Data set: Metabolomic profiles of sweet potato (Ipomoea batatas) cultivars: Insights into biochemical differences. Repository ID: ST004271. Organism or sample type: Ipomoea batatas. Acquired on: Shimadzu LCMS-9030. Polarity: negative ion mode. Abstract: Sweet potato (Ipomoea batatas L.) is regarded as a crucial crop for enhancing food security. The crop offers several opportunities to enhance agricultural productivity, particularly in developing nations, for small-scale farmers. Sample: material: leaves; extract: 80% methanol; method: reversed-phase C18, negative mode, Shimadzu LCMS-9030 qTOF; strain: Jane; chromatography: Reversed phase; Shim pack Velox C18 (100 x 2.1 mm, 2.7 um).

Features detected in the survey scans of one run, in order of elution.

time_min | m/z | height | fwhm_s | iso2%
2.93 | 353.6502 | 1.2e3 | 3 | -
2.93 | 422.0792 | 2.9e3 | 6 | -
2.93 | 717.1661 | 2.1e3 | 10 | -
2.94 | 708.3374 | 1.9e3 | 2 | -
2.94 | 178.9924 | 1.3e3 | 2 | -
2.94 | 391.0452 | 1.3e3 | 6 | -
2.94 | 586.0426 | 4.5e3 | 11 | -
2.94 | 708.3148 | 1.4e3 | 2 | -
2.94 | 708.5892 | 1.3e3 | 1 | -
2.94 | 353.6960 | 1.1e3 | 3 | -
2.95 | 353.0133 | 2.9e3 | 1 | -
2.95 | 376.0734 | 1.8e3 | 11 | -
2.95 | 696.1877 | 1.7e3 | 11 | -
2.95 | 191.1398 | 1.2e3 | 2 | -
2.95 | 751.1487 | 2.1e3 | 12 | -
2.95 | 473.0405 | 2.0e3 | 16 | -
2.95 | 707.9525 | 1.7e3 | 1 | -
2.95 | 730.3260 | 1.4e3 | 3 | -
2.95 | 353.2776 | 1.2e3 | 3 | -
2.96 | 353.3656 | 1.9e3 | 11 | -
2.96 | 135.0116 | 1.6e3 | 3 | -
2.96 | 707.4607 | 1.6e3 | 2 | -
2.96 | 533.1308 | 2.4e3 | 11 | -
2.96 | 707.4815 | 2.4e3 | 2 | -
2.96 | 353.2887 | 1.3e3 | 3 | -
2.97 | 707.5459 | 1.5e3 | 2 | -
2.97 | 465.0761 | 1.2e3 | 10 | -
2.97 | 707.9205 | 1.5e3 | 1 | -
2.97 | 708.0117 | 1.8e3 | 2 | -
2.97 | 708.6080 | 1.6e3 | 2 | -
2.97 | 708.5483 | 1.5e3 | 3 | -
2.98 | 708.6709 | 1.3e3 | 3 | -
2.98 | 353.7233 | 2.3e3 | 3 | -
2.98 | 707.6111 | 1.8e3 | 2 | -
2.98 | 553.1190 | 1.2e3 | 9 | -
2.98 | 707.9094 | 2.0e3 | 2 | -
2.98 | 353.6219 | 1.4e3 | 1 | -
3.00 | 353.6568 | 2.7e3 | 4 | -
3.00 | 708.0671 | 1.8e3 | 2 | -
3.00 | 353.3047 | 1.8e3 | 3 | -
3.00 | 707.8603 | 1.4e3 | 3 | -
3.00 | 708.6371 | 1.2e3 | 3 | -
3.00 | 708.4844 | 1.9e3 | 2 | -
3.00 | 707.7411 | 2.0e3 | 4 | -
3.00 | 354.1860 | 1.7e3 | 21 | -
3.00 | 354.7887 | 1.4e3 | 21 | -
3.00 | 706.1725 | 1.3e3 | 5 | -
3.01 | 353.7247 | 2.3e3 | 2 | -
3.01 | 708.5284 | 2.0e3 | 2 | -
3.01 | 135.0139 | 1.6e3 | 1 | -
3.01 | 707.8310 | 1.9e3 | 4 | -
3.01 | 707.9220 | 1.9e3 | 2 | -
3.01 | 178.9957 | 1.5e3 | 4 | -
3.02 | 353.5981 | 2.2e3 | 4 | -
3.02 | 707.6014 | 2.0e3 | 2 | -
3.02 | 353.7458 | 1.5e3 | 3 | -
3.03 | 707.4697 | 2.8e3 | 1 | -
3.03 | 708.5101 | 2.4e3 | 1 | -
3.04 | 707.9409 | 2.4e3 | 3 | -
3.04 | 353.3047 | 2.0e3 | 2 | -
3.04 | 353.6633 | 1.7e3 | 3 | -
3.04 | 391.0458 | 1.3e3 | 4 | -
3.04 | 435.0697 | 4.1e3 | 31 | -
3.04 | 353.6568 | 2.5e3 | 4 | -
3.04 | 707.7864 | 2.5e3 | 1 | -
3.04 | 353.8137 | 1.4e3 | 2 | -
3.04 | 389.0647 | 1.7e3 | 17 | -
3.04 | 708.6730 | 1.3e3 | 1 | -
3.05 | 708.4447 | 2.7e3 | 1 | -
3.05 | 354.6898 | 1.4e3 | 20 | -
3.06 | 707.5190 | 1.7e3 | 1 | -
3.06 | 353.7244 | 2.8e3 | 2 | -
3.06 | 353.5261 | 1.8e3 | 7 | -
3.07 | 708.1358 | 1.5e3 | 2 | -
3.07 | 707.6842 | 1.3e3 | 1 | -
3.08 | 729.3416 | 2.0e3 | 7 | -
3.08 | 191.1384 | 1.9e3 | 7 | -
3.08 | 353.8136 | 1.2e3 | 3 | -
3.08 | 708.6778 | 1.8e3 | 2 | -
3.08 | 688.1898 | 1.4e3 | 17 | -
3.10 | 709.3237 | 3.3e3 | 4 | -
3.10 | 353.2883 | 1.5e3 | 6 | -
3.10 | 354.5649 | 1.2e3 | 12 | -
3.11 | 729.3248 | 3.5e3 | 4 | -
3.11 | 707.6858 | 1.6e3 | 4 | -
3.11 | 353.4297 | 1.9e3 | 19 | -
3.11 | 353.8980 | 1.7e3 | 20 | -
3.11 | 708.7068 | 1.6e3 | 1 | -
3.11 | 732.1735 | 2.2e3 | 22 | -
3.11 | 710.1195 | 1.6e3 | 2 | -
3.11 | 353.3494 | 1.6e3 | 8 | -
3.12 | 710.0872 | 1.7e3 | 3 | -
3.12 | 762.1040 | 2.3e3 | 18 | -
3.12 | 746.1416 | 1.9e3 | 20 | -
3.12 | 710.1411 | 1.7e3 | 1 | -
3.12 | 710.6855 | 1.2e3 | 6 | -
3.12 | 708.1455 | 2.4e3 | 6 | -
3.13 | 192.0594 | 4.5e3 | 22 | -
3.13 | 707.9031 | 2.9e3 | 10 | -
3.13 | 709.0871 | 2.6e3 | 5 | -
